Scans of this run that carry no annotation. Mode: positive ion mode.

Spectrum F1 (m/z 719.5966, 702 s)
719.601	11
702.619	51
684.610	23
666.599	100
402.355	21
401.352	13
385.329	25
384.325	19
356.302	3

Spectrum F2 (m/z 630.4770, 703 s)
613.457	99
613.437	33
358.312	37
341.313	49
243.229	62
199.203	75
107.048	28
89.061	100
73.047	11

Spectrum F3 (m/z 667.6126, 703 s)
667.622	51
649.687	24
649.652	100
649.626	21
403.358	25
386.342	78
385.391	5
384.396	19
384.322	29
383.396	9
383.385	16
382.387	11
105.069	8
100.117	8

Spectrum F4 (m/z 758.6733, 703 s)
723.699	22
695.658	29
695.630	28
504.108	79
503.116	41
429.083	36
416.042	28
355.068	36
342.017	39
341.020	45
282.053	60
281.053	100
147.066	23
74.098	32

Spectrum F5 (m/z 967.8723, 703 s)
967.882	100
949.847	7
683.610	3
667.611	78
667.570	15
665.637	15
665.594	63
403.370	3
401.350	29
386.326	3
384.338	3
384.324	4
384.306	6

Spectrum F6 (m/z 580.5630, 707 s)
580.562	42
562.550	100
544.553	6
544.529	5
342.334	4
324.326	22
306.315	11
256.262	18

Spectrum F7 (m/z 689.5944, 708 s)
689.594	100
687.437	1
671.658	2
669.613	2
644.610	4
388.353	5
387.343	6
387.322	2
386.342	11
385.325	5
360.324	2
358.311	7
122.097	1
105.068	5

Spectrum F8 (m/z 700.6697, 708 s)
700.667	34
683.611	20
682.645	5
665.596	100
664.580	5
641.598	52
403.367	15
401.352	25
386.341	29
384.323	44
375.337	9
367.299	6
358.309	20
105.070	5

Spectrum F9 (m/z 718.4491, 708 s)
701.616	52
683.604	24
665.593	100
401.352	31
384.326	39
355.299	4

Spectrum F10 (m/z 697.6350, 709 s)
697.631	100
679.655	21
679.613	45
679.584	35
678.621	10
661.668	14
661.577	7
638.616	7
381.391	8
369.119	20
364.365	8
221.082	13
147.078	6
80.050	5

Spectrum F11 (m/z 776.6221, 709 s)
731.661	7
718.598	14
579.555	38
579.523	100
579.509	60
386.336	21
384.319	46
327.290	94
109.098	5
81.071	5
74.100	18

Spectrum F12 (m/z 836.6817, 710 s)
701.611	85
683.630	36
665.626	62
665.587	68
576.554	22
576.515	33
401.373	9
401.350	27
384.326	20
358.308	13
196.041	10
195.037	100
136.119	16
134.982	11

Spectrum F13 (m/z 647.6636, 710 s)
588.532	29
587.467	10
568.569	12
550.545	4
533.217	6
402.378	6
383.400	67
381.384	100
366.382	21
364.360	24
307.317	6
117.137	3
100.113	18

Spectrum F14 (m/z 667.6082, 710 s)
667.612	100
649.649	57
622.629	33
403.366	22
401.355	24
386.342	66
385.410	6
384.404	11
384.329	36
383.406	6
382.387	7
366.372	10
355.372	8
105.071	15

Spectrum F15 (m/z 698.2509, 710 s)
681.270	27
680.616	56
680.585	27
662.641	35
644.630	33
619.525	20
618.561	37
618.534	75
551.507	32
509.493	100
369.118	45
295.102	31
281.050	34
221.084	64

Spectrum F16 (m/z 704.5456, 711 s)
704.544	100
687.627	5
686.609	1
669.619	14
668.606	9
404.371	1
403.360	2
402.356	2
401.352	1
388.351	2
387.343	3
386.336	4
385.328	3
164.093	15

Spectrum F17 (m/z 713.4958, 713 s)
713.498	13
695.640	100
668.614	47
484.472	35
466.461	57
431.400	13
414.373	34
403.370	8
402.354	7
401.353	20
387.347	11
386.342	17
385.331	9
384.325	27

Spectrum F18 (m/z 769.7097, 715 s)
769.710	34
751.704	100
751.663	14
710.657	11
665.573	16
632.567	8
580.534	10
487.458	27
470.467	7
470.433	50
401.365	6
401.349	12
384.327	23
102.131	11

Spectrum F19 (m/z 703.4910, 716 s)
703.481	10
686.627	34
685.614	16
668.618	97
667.603	100
640.587	5
404.372	9
403.363	18
402.357	27
401.352	14
387.345	22
386.337	38
385.330	42
384.327	23

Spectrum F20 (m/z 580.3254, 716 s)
580.334	86
562.565	100
544.543	17
311.317	8
284.299	15
284.292	10
266.281	13
256.264	5
135.114	5
109.099	3
95.087	4
85.101	4
46.067	6

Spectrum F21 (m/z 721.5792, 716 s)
721.584	100
704.627	51
686.610	19
668.609	94
667.607	6
666.592	14
642.597	10
404.372	7
403.361	21
402.357	7
387.339	28
386.329	16
385.329	14
131.084	8

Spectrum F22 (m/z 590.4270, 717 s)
590.429	81
573.405	22
573.380	18
573.290	100
447.270	9
373.181	32
291.237	18
247.201	12
201.110	15
177.109	10
173.077	20
129.050	10
111.045	6
89.062	8

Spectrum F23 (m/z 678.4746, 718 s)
678.477	100
661.456	20
661.428	8
549.489	26
247.198	10
175.099	6
133.086	13
89.060	3
87.041	7

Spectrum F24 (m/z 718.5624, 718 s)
718.557	3
708.601	5
701.617	45
683.604	20
665.595	100
401.351	37
384.326	44
355.297	5

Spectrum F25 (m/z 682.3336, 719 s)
664.643	27
646.634	100
645.631	8
619.606	5
382.387	31
381.380	19
365.365	6
364.354	4
100.113	3

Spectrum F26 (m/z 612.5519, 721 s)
612.555	88
594.561	37
577.540	30
577.514	100
358.075	12
357.069	40
356.063	15
355.069	22
339.289	55
313.272	62
221.085	15
163.075	28
147.080	17
133.066	24

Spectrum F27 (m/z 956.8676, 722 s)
939.843	95
921.854	4
921.827	6
639.576	100
401.351	15
384.326	13
375.336	12
358.310	12

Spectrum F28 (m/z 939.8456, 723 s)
939.843	80
921.884	4
921.840	13
665.597	4
639.578	100
401.353	17
384.322	17
375.336	14
358.310	16

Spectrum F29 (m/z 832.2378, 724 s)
832.238	100
503.108	7
429.088	9
415.039	7
400.985	3
355.071	69
341.018	10
326.965	2
295.102	2
281.052	25
267.000	6
221.085	14
207.033	3
147.066	4

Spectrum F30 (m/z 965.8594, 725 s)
947.873	19
947.836	7
929.874	5
920.877	21
920.827	5
665.595	100
647.629	20
646.638	20
645.632	9
620.620	11
619.623	7
401.351	27
384.327	24
355.298	5

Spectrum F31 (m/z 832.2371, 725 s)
832.239	100
577.119	4
503.106	7
489.051	2
429.088	9
415.036	7
355.071	59
341.019	9
326.966	2
281.051	23
267.003	5
221.086	12
207.033	4
147.066	3

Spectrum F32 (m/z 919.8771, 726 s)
919.889	70
901.850	12
619.611	100
381.387	14
364.352	5

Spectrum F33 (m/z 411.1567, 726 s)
411.153	65
394.313	12
353.133	100
332.288	22
290.245	21
217.026	4
121.065	10
89.060	11
80.951	22
80.048	5
45.038	4

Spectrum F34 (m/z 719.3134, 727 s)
719.313	4
702.620	55
701.618	4
684.613	23
666.599	100
665.600	5
402.356	19
401.353	13
385.329	28
384.323	15

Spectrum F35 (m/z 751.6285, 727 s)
751.628	100
669.629	4
666.641	6
666.585	6
563.517	3
563.505	4
402.352	4
401.354	4
385.335	11
384.317	8
356.301	5
355.288	1
131.088	2
102.132	2

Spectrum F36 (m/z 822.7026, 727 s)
822.709	25
724.605	24
701.615	70
665.595	61
587.537	7
401.360	9
401.340	6
158.152	11
133.066	3
122.095	100

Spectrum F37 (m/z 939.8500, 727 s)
939.845	100
921.835	20
665.606	4
639.583	88
401.349	15
384.342	3
384.325	4
375.340	15
358.309	19

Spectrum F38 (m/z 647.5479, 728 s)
647.544	100
630.439	6
588.549	7
444.420	99
426.411	10
402.372	32
383.401	11
381.384	7
381.278	11
366.375	10
360.324	52
339.249	4
339.241	7
257.134	6

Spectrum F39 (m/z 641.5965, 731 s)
641.589	100
557.257	25
403.354	58
386.335	21
375.341	23
363.265	15
358.316	5
358.297	20
105.069	8

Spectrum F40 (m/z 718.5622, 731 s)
718.566	7
701.616	45
683.607	21
665.594	100
401.352	34
384.326	41
355.301	6

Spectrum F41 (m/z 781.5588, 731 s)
723.600	100
723.555	4
682.718	4
682.672	6
682.650	8
681.636	4
664.645	6
664.629	3
646.656	3
646.628	24
521.490	6
395.188	5
382.400	7
381.369	3

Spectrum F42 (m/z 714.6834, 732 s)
714.685	35
697.671	35
696.627	69
669.647	14
669.620	66
669.595	9
415.400	11
415.368	11
414.365	18
403.371	9
403.353	7
386.346	100
107.052	8
105.073	15

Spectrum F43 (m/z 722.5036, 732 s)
722.507	100
705.482	16
669.601	27
663.665	23
663.467	27
551.316	11
89.063	1

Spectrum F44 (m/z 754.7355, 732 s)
754.726	26
722.616	6
691.663	15
681.656	100
663.658	3
663.642	15
645.661	9
645.630	55
645.601	6
381.398	11
364.349	19
100.114	5

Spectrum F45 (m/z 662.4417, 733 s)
662.445	100
395.171	8
247.206	6
136.061	9
73.030	5

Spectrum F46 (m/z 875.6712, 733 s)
875.677	5
875.665	5
681.647	100
663.662	5
663.632	11
645.630	85
645.572	4
381.379	16
195.036	22

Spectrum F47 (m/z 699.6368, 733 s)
681.628	16
681.603	16
681.579	26
665.619	15
663.609	20
663.577	100
557.248	10
401.347	36
399.346	11
399.335	8
384.323	39
382.314	13
376.342	7
131.084	8

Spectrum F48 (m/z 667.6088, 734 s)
667.612	22
649.681	11
649.651	100
403.381	5
401.368	7
386.345	35
385.413	10
384.395	16
384.338	10
384.322	13
383.396	17
382.376	11
381.388	8
105.070	7

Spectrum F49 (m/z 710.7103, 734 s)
674.660	7
665.652	54
648.637	8
647.640	100
383.396	16
381.383	25

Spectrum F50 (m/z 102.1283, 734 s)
102.127	100
74.099	37
72.084	23
60.044	6
58.067	96
44.053	12
43.056	19
43.021	45
41.041	22

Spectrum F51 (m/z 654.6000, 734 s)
654.593	85
636.589	100
636.548	15
618.570	26
356.357	8
298.279	16
280.263	17
263.233	8
262.259	4
250.249	6
163.075	9
159.077	7
107.083	5
107.051	4

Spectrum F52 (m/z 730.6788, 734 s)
730.686	13
713.661	3
695.644	7
694.645	7
685.625	35
667.612	100
645.634	7
403.368	16
401.357	16
386.341	27
384.326	21
381.381	20
364.361	5
105.071	3

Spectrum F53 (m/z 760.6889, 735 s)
760.682	10
701.615	53
683.603	25
665.593	100
401.352	32
386.343	5
384.325	39
355.299	4

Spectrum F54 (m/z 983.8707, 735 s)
983.870	92
966.859	12
965.905	3
965.860	13
947.843	3
947.818	5
683.610	11
666.587	4
665.595	100
401.353	18
401.332	4
384.327	25

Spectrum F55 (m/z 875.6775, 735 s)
875.684	26
681.646	95
663.636	27
645.622	100
381.385	13
195.035	18
116.968	3

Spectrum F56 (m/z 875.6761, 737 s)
875.671	33
681.646	100
663.638	28
645.623	76
381.380	12
364.352	4
195.035	18
116.970	3

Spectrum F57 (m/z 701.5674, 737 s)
683.606	22
665.595	100
401.352	40
384.326	51
367.300	3
355.299	7

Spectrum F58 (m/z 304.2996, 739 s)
304.298	100
262.212	4
220.164	6
212.235	27
91.056	64
65.039	6
58.068	8

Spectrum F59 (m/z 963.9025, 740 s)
963.888	100
945.925	6
945.889	15
927.890	3
681.656	3
663.638	12
645.629	52
381.386	7

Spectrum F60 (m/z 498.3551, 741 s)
481.382	8
481.368	66
413.196	100
327.207	14
243.233	35
181.082	13
177.110	15
133.086	35
133.064	22
105.071	17
89.062	34
87.048	18
80.053	20
57.078	11

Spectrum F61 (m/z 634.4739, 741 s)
634.478	21
617.429	100
395.186	11
291.232	7
247.206	4
221.139	8
177.111	7
147.079	10
133.082	6
89.063	16
71.088	7
45.035	4

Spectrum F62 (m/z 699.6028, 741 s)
681.648	22
681.617	24
681.584	20
670.614	7
663.583	100
510.478	9
401.352	39
400.345	11
384.333	40
105.068	4

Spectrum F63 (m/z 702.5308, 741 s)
685.619	21
684.610	11
667.613	58
666.598	100
403.369	9
402.356	25
401.355	20
386.342	29
385.330	38
384.327	12
356.302	4
355.297	3
105.070	4

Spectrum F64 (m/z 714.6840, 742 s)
714.685	42
696.655	5
669.627	100
414.377	3
403.368	37
386.341	98
105.070	7

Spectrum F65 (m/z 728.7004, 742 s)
728.699	67
669.627	100
665.586	6
403.368	40
386.341	86
105.069	5

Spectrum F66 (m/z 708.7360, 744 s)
691.604	70
649.648	100
645.620	8
383.399	23
366.369	5

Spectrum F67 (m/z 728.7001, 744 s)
728.697	66
708.606	3
683.641	3
669.624	100
665.589	3
403.367	35
386.341	75
105.071	4

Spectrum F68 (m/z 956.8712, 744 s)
939.830	100
921.903	5
921.833	29
683.639	5
683.593	14
665.644	3
665.593	92
639.612	4
639.583	5
639.562	5
401.349	23
386.343	25
384.324	24
375.341	3

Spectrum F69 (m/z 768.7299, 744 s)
768.739	100
673.655	19
669.638	85
403.367	21
386.360	11
386.340	61
105.072	3
100.112	20

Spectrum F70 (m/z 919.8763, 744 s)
919.890	43
901.868	20
663.621	13
645.633	100
619.624	6
381.385	19
364.365	4

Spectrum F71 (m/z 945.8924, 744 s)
945.902	65
663.651	22
645.646	100
645.624	75
381.385	44
364.358	11
100.117	6

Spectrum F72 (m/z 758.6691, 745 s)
723.659	18
713.667	35
695.649	29
685.628	41
681.596	40
667.627	100
663.604	17
431.397	23
401.354	57
386.356	17
386.341	17
384.324	22
281.055	41
74.099	34

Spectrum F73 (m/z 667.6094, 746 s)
667.604	22
650.672	11
649.679	36
649.644	100
403.359	23
401.343	20
386.339	62
384.402	8
384.345	10
384.322	17
383.401	78
382.386	9
117.074	9
100.114	12

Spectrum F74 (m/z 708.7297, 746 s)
649.662	100
645.608	4
383.401	32
381.391	4
100.113	4

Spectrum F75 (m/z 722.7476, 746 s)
722.756	21
708.650	19
708.626	5
708.597	82
663.634	22
649.680	18
649.656	100
649.617	6
645.621	17
383.396	28
383.376	4
366.368	6
74.099	13

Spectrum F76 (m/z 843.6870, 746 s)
723.635	31
723.610	31
723.580	100
722.618	4
649.673	82
649.652	55
649.624	6
383.407	26
383.388	10
195.036	56
134.977	13
116.970	4

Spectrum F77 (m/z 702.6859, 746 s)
685.620	20
684.607	20
667.611	55
666.598	100
403.367	9
402.356	23
401.352	24
386.342	22
385.329	30
384.326	33
356.302	3
355.300	4
105.071	4

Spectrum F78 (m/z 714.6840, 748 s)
714.686	49
708.612	17
697.638	4
696.657	5
669.623	100
403.367	43
386.339	87
383.392	4
105.071	5

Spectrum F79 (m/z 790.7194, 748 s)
790.722	8
773.389	16
705.633	11
701.615	37
669.622	31
665.618	16
665.588	29
403.381	25
401.361	8
401.344	8
386.341	100
384.331	40
122.096	58
105.074	13

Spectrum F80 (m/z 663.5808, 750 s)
663.581	66
645.625	100
607.407	4
607.371	9
551.332	7
495.261	14
439.202	4
381.384	43
364.360	9
100.114	5

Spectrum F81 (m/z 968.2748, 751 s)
951.878	17
950.871	29
949.884	27
668.625	36
668.588	32
667.612	83
666.614	37
666.584	18
665.599	25
639.583	17
401.357	25
386.343	19
384.324	26
80.051	100

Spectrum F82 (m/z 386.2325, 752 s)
386.234	100
301.138	10
207.104	10
177.125	9
175.105	9
163.079	19
145.103	8
145.066	9
130.121	7
121.064	10
102.094	6
87.046	15
86.098	12
74.098	21

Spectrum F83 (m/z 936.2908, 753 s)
725.623	100
663.603	24
427.298	19
46.068	38

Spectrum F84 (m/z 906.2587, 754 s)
906.254	100
889.237	2
724.603	2
503.106	4
429.087	44
415.036	4
355.069	32
341.017	16
295.101	4
281.050	12
266.997	3
221.084	11
207.031	4
147.065	3

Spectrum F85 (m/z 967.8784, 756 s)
967.873	79
949.859	12
667.609	100
403.367	13
401.352	14
386.340	17
384.325	11

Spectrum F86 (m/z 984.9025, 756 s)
967.875	100
949.856	15
667.611	80
666.596	12
665.595	7
403.369	9
401.351	12
386.342	11
384.325	11

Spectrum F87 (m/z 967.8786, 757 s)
967.878	83
949.862	17
667.611	100
403.369	16
401.352	14
386.341	18
384.326	14

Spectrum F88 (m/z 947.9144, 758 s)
947.907	100
929.897	12
647.642	82
645.631	5
383.403	5
381.382	6

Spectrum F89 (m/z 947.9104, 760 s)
947.909	100
929.896	12
647.641	89
383.398	5
381.379	5

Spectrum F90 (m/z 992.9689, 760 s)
947.899	100
929.938	3
929.891	6
647.640	60
383.397	4
381.379	4

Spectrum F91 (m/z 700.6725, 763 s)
700.666	4
683.626	42
665.596	100
664.589	4
641.595	4
417.387	3
403.370	3
401.353	31
400.358	10
386.342	12
384.324	52
355.299	4
105.071	4

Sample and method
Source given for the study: unidentified soil organisms
Mass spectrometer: TripleTOF 5600
Method: positive mode, TripleTOF 5600
Material: soil
Data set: Nitrogen deposition soil samples
